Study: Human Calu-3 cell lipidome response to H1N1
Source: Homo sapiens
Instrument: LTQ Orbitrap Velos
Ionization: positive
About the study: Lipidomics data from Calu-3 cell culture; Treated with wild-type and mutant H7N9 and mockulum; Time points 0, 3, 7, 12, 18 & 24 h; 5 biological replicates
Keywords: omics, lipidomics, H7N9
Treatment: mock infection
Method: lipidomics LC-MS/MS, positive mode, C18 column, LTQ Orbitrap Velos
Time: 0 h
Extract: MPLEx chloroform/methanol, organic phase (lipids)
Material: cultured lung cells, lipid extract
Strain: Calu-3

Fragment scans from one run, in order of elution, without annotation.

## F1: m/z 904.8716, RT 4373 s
strong (>30%): 887.815 605.611 603.549 577.515
medium (5-30%): 886.833 846.629 845.616 631.735 604.524 184.065
weak (<5%): 606.618 575.676 549.604

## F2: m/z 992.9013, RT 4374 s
strong (>30%): 641.978 640.977 622.966 400.996 399.995 398.994 316.903
medium (5-30%): 818.013 816.993 623.964 538.873 358.952 315.902 314.900

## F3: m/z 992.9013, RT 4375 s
strong (>30%): 976.016 975.119 710.692 709.692 647.734
medium (5-30%): 956.848 937.139 933.824 933.088 735.794 711.650 663.706 625.712 623.730

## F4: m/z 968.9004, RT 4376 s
strong (>30%): 951.932 951.044 950.204 619.743
medium (5-30%): 953.007 927.205 926.061 912.165 909.848 908.863 907.965 695.453 684.780 600.636

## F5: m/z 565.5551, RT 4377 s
strong (>30%): 548.374 547.443 309.278 281.270
medium (5-30%): 519.187 505.366 504.753 327.388 310.366 299.210 282.302 253.263 239.248
weak (<5%): 354.149

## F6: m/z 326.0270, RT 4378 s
strong (>30%): 266.992 265.983
medium (5-30%): 309.223 308.193 307.289 265.333

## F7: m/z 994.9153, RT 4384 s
strong (>30%): 642.977 400.997 316.903
medium (5-30%): 908.911 818.995 641.981 624.968 623.961 540.877
weak (<5%): 534.968 358.951

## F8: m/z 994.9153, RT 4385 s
strong (>30%): 977.968 977.070
medium (5-30%): 985.377 975.902 935.073 737.768 721.883 712.736 711.574 695.816 684.452 673.692 647.677 599.635

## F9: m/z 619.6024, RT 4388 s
strong (>30%): 601.620 391.465 363.423 345.373
medium (5-30%): 351.394 309.279 307.343 289.358 281.320 253.314 239.273 169.106 151.145 141.137

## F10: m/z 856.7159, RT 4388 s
strong (>30%): 184.000
weak (<5%): 838.841

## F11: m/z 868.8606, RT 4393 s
strong (>30%): 184.073
weak (<5%): 207.966

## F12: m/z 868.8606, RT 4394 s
strong (>30%): 851.962 851.265 850.466 809.935 773.878 492.423 447.541 184.098
medium (5-30%): 838.214 672.198 613.677 469.314 429.374 310.318

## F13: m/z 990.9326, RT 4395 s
strong (>30%): 974.008 717.730 716.726 691.719 690.738 689.685 605.619 604.647 579.568 578.567
medium (5-30%): 688.734 607.620 606.645 577.560

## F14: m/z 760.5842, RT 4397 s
strong (>30%): 183.997
medium (5-30%): 743.663 742.878 742.164 547.340 505.174 281.054
weak (<5%): 503.210 431.096

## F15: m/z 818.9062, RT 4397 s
strong (>30%): 184.073
medium (5-30%): 185.076

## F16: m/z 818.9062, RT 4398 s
strong (>30%): 800.834 775.489 728.715 183.942
medium (5-30%): 809.552 798.053 785.050 781.286 759.785 706.766 702.750 667.468 547.485 521.672

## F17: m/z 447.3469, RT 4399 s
strong (>30%): 289.071 141.013
medium (5-30%): 307.205 99.129 85.075
weak (<5%): 148.938

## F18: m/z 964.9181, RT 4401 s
strong (>30%): 947.879 691.649 690.687 665.742 664.681 663.725 579.571 578.564 577.579
medium (5-30%): 693.766 692.670 689.683 662.675 550.651

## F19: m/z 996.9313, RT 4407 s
strong (>30%): 745.509 184.073
medium (5-30%): 981.093 954.142 893.179 778.457 631.536 631.062 624.099 572.918 466.664 309.705 236.922 106.890

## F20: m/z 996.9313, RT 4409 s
strong (>30%): 980.139 979.095 978.408
medium (5-30%): 965.663 961.070 953.968 941.156 937.574 911.887 877.973 713.852 647.751 635.373 613.641

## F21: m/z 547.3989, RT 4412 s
strong (>30%): 530.356 435.263 305.120
medium (5-30%): 529.441 487.389 417.293 323.179

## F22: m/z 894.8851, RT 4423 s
strong (>30%): 184.073
medium (5-30%): 861.327 813.257 711.632 643.704 641.376 541.259 516.328 408.080 380.755 368.982 295.850 229.763 109.101

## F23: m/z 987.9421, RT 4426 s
strong (>30%): 971.856 970.961 970.111 952.299 827.508 714.718 688.844
medium (5-30%): 968.968 928.955 927.876 875.678 855.137 608.122 603.456

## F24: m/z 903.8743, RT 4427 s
strong (>30%): 647.750
medium (5-30%): 886.966 885.974 844.626 619.766 604.605 603.697 551.540
weak (<5%): 661.707 621.804 593.670 563.657 537.638

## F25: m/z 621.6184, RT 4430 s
strong (>30%): 603.579 565.348 509.312 433.244
medium (5-30%): 604.491 586.641 566.322 453.272 365.428 335.181 279.144 271.242 215.243 183.143

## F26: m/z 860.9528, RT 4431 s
strong (>30%): 843.851 842.769 184.162
medium (5-30%): 852.114 844.664 832.324 827.066 825.918 801.671 748.616 678.731 626.663 608.290 561.435

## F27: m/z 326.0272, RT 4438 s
strong (>30%): 267.050 265.938
medium (5-30%): 308.174 307.186
weak (<5%): 309.264 233.219

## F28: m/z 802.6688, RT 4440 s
strong (>30%): 183.975
medium (5-30%): 784.823

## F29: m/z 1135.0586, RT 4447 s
strong (>30%): 1118.127 1117.264 1116.301 1090.199 591.540
medium (5-30%): 1126.086 1105.353 1103.233 1095.252 1089.266 882.715 768.856 673.247 644.790

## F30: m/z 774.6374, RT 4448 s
strong (>30%): 184.018
medium (5-30%): 756.682
weak (<5%): 750.869 714.566 510.581

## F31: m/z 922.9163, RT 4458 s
strong (>30%): 905.800 904.965 862.596
medium (5-30%): 919.719 914.112 913.460 891.235 886.355 863.264 810.716 723.438 635.814 537.635 309.188

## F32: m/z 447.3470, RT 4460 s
strong (>30%): 307.210 289.164 141.102
medium (5-30%): 429.406 149.067

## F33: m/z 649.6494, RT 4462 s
strong (>30%): 649.657 632.484 631.474
medium (5-30%): 628.291 593.445 589.438 537.469 365.374 281.326 263.294 183.171
weak (<5%): 625.080 575.351 555.485

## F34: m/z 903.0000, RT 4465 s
strong (>30%): 885.947 885.029 603.592
medium (5-30%): 893.909 871.296 868.028 844.881 843.756 842.586 758.915 659.476 605.557 601.588 183.972

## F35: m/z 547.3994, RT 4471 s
strong (>30%): 530.400 435.249 305.151
medium (5-30%): 529.432 417.228 323.105
weak (<5%): 487.344

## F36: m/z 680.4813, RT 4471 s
strong (>30%): 550.314 512.256 494.252 304.931 184.073 133.882
medium (5-30%): 678.399 555.733 506.026 469.553 454.795 261.034 258.999

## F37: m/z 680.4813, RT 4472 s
strong (>30%): 663.579 662.466 624.337
medium (5-30%): 661.704 645.575 644.495 620.389 618.487 606.233 568.279 497.872 404.277 398.404 309.361

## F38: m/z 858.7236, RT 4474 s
strong (>30%): 184.026
medium (5-30%): 841.663 840.627 186.146 185.015

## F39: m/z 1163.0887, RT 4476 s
strong (>30%): 1146.104 1145.266 1115.239 889.934 861.861 424.406
medium (5-30%): 1153.646 1121.970 1117.264 1069.555 1043.341 787.769 493.013 350.091

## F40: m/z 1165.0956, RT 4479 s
strong (>30%): 1148.414 1147.321 1146.538 892.071 862.795
medium (5-30%): 1138.316 1137.147 1122.815 1054.832 1052.952 941.510 890.912 863.929 715.785

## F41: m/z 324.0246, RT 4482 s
strong (>30%): 264.994 263.963
medium (5-30%): 306.270 305.264 268.193
weak (<5%): 282.194 249.129 212.251

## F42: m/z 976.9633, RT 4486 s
strong (>30%): 959.764 958.724 652.865
medium (5-30%): 960.494 950.995 941.655 939.192 938.139 933.769 917.765 900.332 865.996 703.949 689.811

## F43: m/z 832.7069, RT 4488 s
strong (>30%): 184.005
medium (5-30%): 815.640 814.574 800.817 772.528 594.538 354.904 185.043
weak (<5%): 796.254 636.542 561.609

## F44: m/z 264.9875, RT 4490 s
strong (>30%): 264.987 223.978 222.976
medium (5-30%): 224.979 221.992

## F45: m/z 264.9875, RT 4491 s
strong (>30%): 247.134
medium (5-30%): 248.246 246.125 237.125 229.208 223.135 219.207 205.144 177.164 139.143 137.157
weak (<5%): 255.916 209.166 201.227

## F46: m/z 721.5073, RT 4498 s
strong (>30%): 184.039
medium (5-30%): 703.574 661.508 185.068
weak (<5%): 702.733

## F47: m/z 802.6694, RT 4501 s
strong (>30%): 183.964
medium (5-30%): 784.700

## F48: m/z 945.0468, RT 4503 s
strong (>30%): 927.995 927.291
medium (5-30%): 936.071 929.004 914.817 911.047 910.179 902.952 886.711 885.486 753.892 631.654 606.855 551.671

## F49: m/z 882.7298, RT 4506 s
strong (>30%): 183.980
medium (5-30%): 865.563 864.855 864.186 846.467 823.586 822.703 770.877 697.256 410.386 186.023
weak (<5%): 874.620 840.018 752.638

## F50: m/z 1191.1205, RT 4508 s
strong (>30%): 1173.187 1149.333 1145.669 1139.245 1135.322 1117.274 889.998 869.400 698.755
medium (5-30%): 1169.615 1164.349 1163.327 755.555 469.974

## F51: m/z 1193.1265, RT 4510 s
strong (>30%): 1175.292 892.083 890.930
medium (5-30%): 1176.195 1173.206 1157.394 1151.445 1150.788 1147.604 1146.844 969.976 919.993 918.957 889.939

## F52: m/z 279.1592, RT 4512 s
strong (>30%): 261.265
medium (5-30%): 268.032 262.057 248.164 237.108 233.092 221.140 219.015 207.162 205.077 197.182 167.054 153.121 137.164

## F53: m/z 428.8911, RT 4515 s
strong (>30%): 318.847
medium (5-30%): 340.975 208.883

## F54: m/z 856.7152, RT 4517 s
strong (>30%): 183.973

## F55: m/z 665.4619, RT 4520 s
strong (>30%): 609.390
medium (5-30%): 648.463 647.514 608.447 553.309 552.439

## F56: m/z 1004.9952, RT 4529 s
strong (>30%): 987.362
medium (5-30%): 988.079 986.295 972.927 972.219 969.620 966.033 959.285 944.480 930.244 920.928 914.731 731.912 324.085

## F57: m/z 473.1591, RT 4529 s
strong (>30%): 417.218 361.156 195.036
medium (5-30%): 319.111 305.093 237.082 116.968 95.085
weak (<5%): 263.049 109.101

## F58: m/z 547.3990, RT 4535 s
strong (>30%): 530.380 435.239 305.100
medium (5-30%): 529.451 487.314 417.302 323.135
weak (<5%): 538.644

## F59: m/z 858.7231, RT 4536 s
strong (>30%): 183.986
medium (5-30%): 841.455 840.273 800.811 798.807 185.098
weak (<5%): 849.914 822.853 186.125

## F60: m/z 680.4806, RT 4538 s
strong (>30%): 663.426 662.487 624.467
medium (5-30%): 671.852 664.356 652.652 635.466 623.680 622.593 620.441 606.441 603.414 562.462 381.441
